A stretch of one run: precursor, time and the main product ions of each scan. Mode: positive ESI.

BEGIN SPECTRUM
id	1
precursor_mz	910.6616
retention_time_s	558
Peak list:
* 85.026 -> 3,
* 96.992 -> 4,
* 99.036 -> 3,
* 127.043 -> 3,
* 146.050 -> 4,
* 185.165 -> 4,
* 235.250 -> 2,
* 243.239 -> 4,
* 244.230 -> 3,
* 253.254 -> 2,
* 286.012 -> 3,
* 299.255 -> 95,
* 300.225 -> 5,
* 300.261 -> 27,
* 301.272 -> 9,
* 313.261 -> 3,
* 325.104 -> 3,
* 327.042 -> 2,
* 327.200 -> 5,
* 327.292 -> 100,
* 328.293 -> 22,
* 329.302 -> 3,
* 365.071 -> 3,
* 415.311 -> 3,
* 491.341 -> 3,
* 551.504 -> 52,
* 552.512 -> 16,
* 553.466 -> 3,
* 553.504 -> 7,
* 569.410 -> 3,
* 569.510 -> 28,
* 570.446 -> 3,
* 570.526 -> 10,
* 571.517 -> 4,
* 645.350 -> 11,
* 673.372 -> 3
END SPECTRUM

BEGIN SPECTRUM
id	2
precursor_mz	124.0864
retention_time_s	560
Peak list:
* 123.090 -> 11,
* 124.086 -> 100
END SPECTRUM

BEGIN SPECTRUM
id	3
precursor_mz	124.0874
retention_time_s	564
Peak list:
* 123.092 -> 12,
* 124.042 -> 4,
* 124.087 -> 100
END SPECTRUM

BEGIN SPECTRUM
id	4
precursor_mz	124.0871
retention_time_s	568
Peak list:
* 123.959 -> 6,
* 124.038 -> 14,
* 124.086 -> 100
END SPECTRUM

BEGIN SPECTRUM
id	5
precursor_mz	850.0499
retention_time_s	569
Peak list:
* 207.032 -> 10,
* 223.062 -> 21,
* 224.061 -> 13,
* 265.021 -> 7,
* 266.998 -> 12,
* 281.050 -> 14,
* 285.009 -> 51,
* 297.084 -> 8,
* 298.080 -> 12,
* 299.057 -> 54,
* 300.042 -> 13,
* 341.021 -> 15,
* 342.998 -> 8,
* 355.070 -> 100,
* 356.071 -> 27,
* 357.058 -> 20,
* 359.026 -> 32,
* 360.022 -> 8,
* 371.098 -> 95,
* 372.091 -> 22,
* 373.103 -> 14,
* 374.078 -> 8,
* 429.094 -> 16,
* 445.117 -> 42,
* 446.100 -> 14,
* 446.134 -> 10,
* 447.120 -> 13,
* 464.105 -> 8,
* 503.103 -> 13,
* 519.144 -> 14,
* 577.124 -> 10,
* 675.975 -> 12,
* 807.999 -> 77,
* 809.012 -> 14,
* 816.206 -> 12,
* 850.041 -> 31
END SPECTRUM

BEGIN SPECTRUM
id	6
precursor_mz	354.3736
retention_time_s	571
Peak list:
* 225.746 -> 15,
* 293.269 -> 10,
* 354.379 -> 100
END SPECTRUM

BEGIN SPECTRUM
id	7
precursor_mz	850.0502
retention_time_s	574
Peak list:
* 182.961 -> 9,
* 233.182 -> 6,
* 245.936 -> 9,
* 247.930 -> 6,
* 282.065 -> 9,
* 287.009 -> 10,
* 297.079 -> 7,
* 299.935 -> 9,
* 300.065 -> 7,
* 328.970 -> 9,
* 357.948 -> 7,
* 359.939 -> 14,
* 371.108 -> 12,
* 373.110 -> 9,
* 382.041 -> 7,
* 429.079 -> 8,
* 431.094 -> 7,
* 445.121 -> 8,
* 446.090 -> 7,
* 447.093 -> 9,
* 448.108 -> 6,
* 543.949 -> 6,
* 563.934 -> 6,
* 563.971 -> 10,
* 583.989 -> 6,
* 605.538 -> 9,
* 675.961 -> 7,
* 676.000 -> 16,
* 676.844 -> 7,
* 695.990 -> 9,
* 807.915 -> 13,
* 807.992 -> 100,
* 808.443 -> 6,
* 808.929 -> 7,
* 809.001 -> 40,
* 850.043 -> 38
END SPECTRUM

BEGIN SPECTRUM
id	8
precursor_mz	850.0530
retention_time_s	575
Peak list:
* 226.958 -> 8,
* 227.922 -> 8,
* 245.941 -> 11,
* 257.937 -> 8,
* 259.002 -> 8,
* 285.011 -> 10,
* 299.071 -> 10,
* 314.267 -> 10,
* 327.181 -> 9,
* 328.964 -> 9,
* 351.230 -> 14,
* 355.050 -> 9,
* 355.075 -> 10,
* 356.073 -> 6,
* 359.027 -> 6,
* 359.939 -> 6,
* 371.093 -> 9,
* 431.924 -> 8,
* 445.110 -> 7,
* 456.012 -> 7,
* 521.019 -> 6,
* 543.955 -> 12,
* 552.005 -> 6,
* 563.959 -> 14,
* 583.956 -> 6,
* 627.971 -> 7,
* 655.910 -> 7,
* 675.984 -> 12,
* 691.486 -> 7,
* 787.981 -> 7,
* 807.828 -> 10,
* 807.875 -> 18,
* 807.994 -> 100,
* 808.975 -> 28,
* 809.016 -> 31,
* 810.000 -> 17
END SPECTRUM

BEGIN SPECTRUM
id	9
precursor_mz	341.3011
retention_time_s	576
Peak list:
* 97.094 -> 8,
* 123.119 -> 7,
* 206.971 -> 7,
* 253.013 -> 9,
* 279.902 -> 5,
* 339.350 -> 5,
* 341.302 -> 100
END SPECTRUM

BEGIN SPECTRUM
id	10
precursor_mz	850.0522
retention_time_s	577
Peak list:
* 175.963 -> 6,
* 177.146 -> 6,
* 208.991 -> 6,
* 227.924 -> 7,
* 228.919 -> 5,
* 232.901 -> 5,
* 236.961 -> 5,
* 245.935 -> 6,
* 247.904 -> 5,
* 248.919 -> 8,
* 283.028 -> 7,
* 299.067 -> 12,
* 299.933 -> 13,
* 300.934 -> 5,
* 319.923 -> 5,
* 320.881 -> 5,
* 355.064 -> 11,
* 359.039 -> 5,
* 373.067 -> 5,
* 373.085 -> 5,
* 411.941 -> 7,
* 431.934 -> 7,
* 451.961 -> 6,
* 521.426 -> 5,
* 521.940 -> 5,
* 543.969 -> 9,
* 563.949 -> 7,
* 635.977 -> 6,
* 675.983 -> 13,
* 678.979 -> 6,
* 695.990 -> 7,
* 807.810 -> 8,
* 808.002 -> 100,
* 809.005 -> 21,
* 810.000 -> 12,
* 850.059 -> 56
END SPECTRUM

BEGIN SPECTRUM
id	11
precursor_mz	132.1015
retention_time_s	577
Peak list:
* 86.096 -> 16,
* 132.098 -> 100
END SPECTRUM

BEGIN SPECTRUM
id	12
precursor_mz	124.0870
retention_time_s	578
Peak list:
* 123.091 -> 10,
* 123.918 -> 4,
* 124.087 -> 100,
* 124.111 -> 4
END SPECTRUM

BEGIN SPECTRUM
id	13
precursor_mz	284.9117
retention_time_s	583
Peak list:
* 148.964 -> 22,
* 178.017 -> 5,
* 188.955 -> 16,
* 191.097 -> 16,
* 192.880 -> 13,
* 215.877 -> 22,
* 228.222 -> 24,
* 230.892 -> 16,
* 233.898 -> 12,
* 233.936 -> 23,
* 239.053 -> 12,
* 241.091 -> 17,
* 243.846 -> 28,
* 243.893 -> 35,
* 245.882 -> 27,
* 251.901 -> 20,
* 256.875 -> 15,
* 261.892 -> 100,
* 262.900 -> 27,
* 263.891 -> 70,
* 279.895 -> 91,
* 281.888 -> 24,
* 284.908 -> 15
END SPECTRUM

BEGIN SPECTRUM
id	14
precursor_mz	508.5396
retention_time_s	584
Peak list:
* 177.115 -> 4,
* 197.120 -> 6,
* 253.247 -> 2,
* 256.258 -> 9,
* 260.134 -> 5,
* 284.185 -> 8,
* 284.297 -> 16,
* 285.297 -> 4,
* 296.975 -> 6,
* 310.298 -> 4,
* 328.308 -> 4,
* 358.693 -> 3,
* 361.334 -> 5,
* 448.400 -> 7,
* 508.537 -> 100
END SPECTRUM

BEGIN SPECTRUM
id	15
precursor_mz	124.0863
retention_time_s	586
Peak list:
* 123.093 -> 18,
* 124.066 -> 19,
* 124.088 -> 100,
* 124.336 -> 2
END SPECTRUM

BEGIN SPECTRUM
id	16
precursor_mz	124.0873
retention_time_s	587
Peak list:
* 123.061 -> 5,
* 123.087 -> 4,
* 124.062 -> 12,
* 124.086 -> 100
END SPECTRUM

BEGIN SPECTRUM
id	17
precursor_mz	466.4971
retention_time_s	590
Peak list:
* 141.151 -> 10,
* 149.042 -> 10,
* 224.063 -> 7,
* 228.229 -> 7,
* 242.251 -> 20,
* 283.037 -> 6,
* 294.218 -> 10,
* 357.342 -> 9,
* 431.232 -> 9,
* 444.023 -> 6,
* 466.497 -> 100
END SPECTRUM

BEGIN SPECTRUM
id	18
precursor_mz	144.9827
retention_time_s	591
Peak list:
* 103.948 -> 8,
* 103.956 -> 13,
* 115.966 -> 11,
* 121.966 -> 100,
* 144.981 -> 63
END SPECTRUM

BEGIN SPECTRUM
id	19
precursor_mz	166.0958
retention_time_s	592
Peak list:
* 124.071 -> 15,
* 139.123 -> 16,
* 166.095 -> 100
END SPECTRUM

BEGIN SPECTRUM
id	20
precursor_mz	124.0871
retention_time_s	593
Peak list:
* 123.090 -> 12,
* 123.966 -> 2,
* 124.087 -> 100
END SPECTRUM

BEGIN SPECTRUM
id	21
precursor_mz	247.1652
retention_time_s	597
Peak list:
* 86.087 -> 28,
* 120.967 -> 24,
* 124.084 -> 100,
* 126.096 -> 8,
* 135.967 -> 26,
* 142.961 -> 26,
* 174.879 -> 31,
* 176.980 -> 12,
* 178.986 -> 26,
* 189.083 -> 21,
* 192.905 -> 21,
* 195.984 -> 28,
* 206.132 -> 31,
* 206.759 -> 6,
* 222.921 -> 36,
* 231.879 -> 19,
* 235.888 -> 19,
* 239.904 -> 17,
* 240.912 -> 24
END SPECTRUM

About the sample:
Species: Staphylococcus pettenkoferi
Mass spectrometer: maXis
Preparation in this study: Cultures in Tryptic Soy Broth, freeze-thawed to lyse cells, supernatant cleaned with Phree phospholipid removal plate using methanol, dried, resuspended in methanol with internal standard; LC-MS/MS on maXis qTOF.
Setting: healthy human skin isolate
Material: bacterial culture supernatant extract
Extract: methanol
Medium: Tryptic Soy Broth
Study: Staphylococcus healthy skin isolates
